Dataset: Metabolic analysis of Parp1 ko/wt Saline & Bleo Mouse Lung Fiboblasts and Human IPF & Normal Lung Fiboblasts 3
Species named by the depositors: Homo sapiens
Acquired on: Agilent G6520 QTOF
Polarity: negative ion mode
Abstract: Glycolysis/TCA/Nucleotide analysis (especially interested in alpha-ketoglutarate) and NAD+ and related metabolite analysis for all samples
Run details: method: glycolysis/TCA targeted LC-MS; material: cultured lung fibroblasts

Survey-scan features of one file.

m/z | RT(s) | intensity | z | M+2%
170.832 | 1179 | 1.2e3 | - | -
194.905 | 1179 | 1.2e3 | - | -
176.044 | 1179 | 8.4e2 | - | -
234.920 | 1179 | 8.3e2 | - | -
168.833 | 1179 | 7.4e2 | - | -
176.842 | 1180 | 1.0e3 | - | -
403.004 | 1181 | 9.6e2 | - | -
1007.984 | 1181 | 5.9e2 | - | -
241.217 | 1182 | 8.1e2 | - | -
281.248 | 1183 | 8.9e2 | - | -
1010.031 | 1183 | 5.9e2 | - | -
168.911 | 1183 | 5.8e2 | - | -
299.004 | 1184 | 8.1e2 | - | -
274.050 | 1185 | 6.8e2 | - | -
156.989 | 1186 | 1.2e3 | - | -
172.830 | 1186 | 8.9e2 | - | -
235.181 | 1186 | 5.8e2 | - | -
364.887 | 1187 | 7.1e2 | - | -
168.836 | 1187 | 6.4e2 | - | -
171.101 | 1188 | 7.1e2 | - | -
233.922 | 1189 | 9.5e2 | - | -
292.889 | 1189 | 7.2e2 | - | -
143.105 | 1189 | 6.6e2 | - | -
978.983 | 1190 | 6.2e2 | - | -
248.885 | 1190 | 5.8e2 | - | -
982.412 | 1191 | 6.5e2 | - | -
248.044 | 1191 | 6.4e2 | - | -
152.939 | 1191 | 6.4e2 | - | -
325.017 | 1192 | 8.0e2 | - | -
171.136 | 1192 | 6.7e2 | - | -
305.020 | 1193 | 1.5e3 | - | -
387.019 | 1193 | 6.8e2 | - | -
249.035 | 1194 | 1.9e3 | - | -
285.101 | 1194 | 7.9e2 | - | -
312.905 | 1196 | 8.9e2 | - | -
440.948 | 1197 | 1.6e3 | - | -
499.951 | 1197 | 8.5e2 | - | -
194.908 | 1198 | 1.3e3 | - | -
465.974 | 1198 | 6.4e2 | - | -
404.998 | 1198 | 6.3e2 | - | -
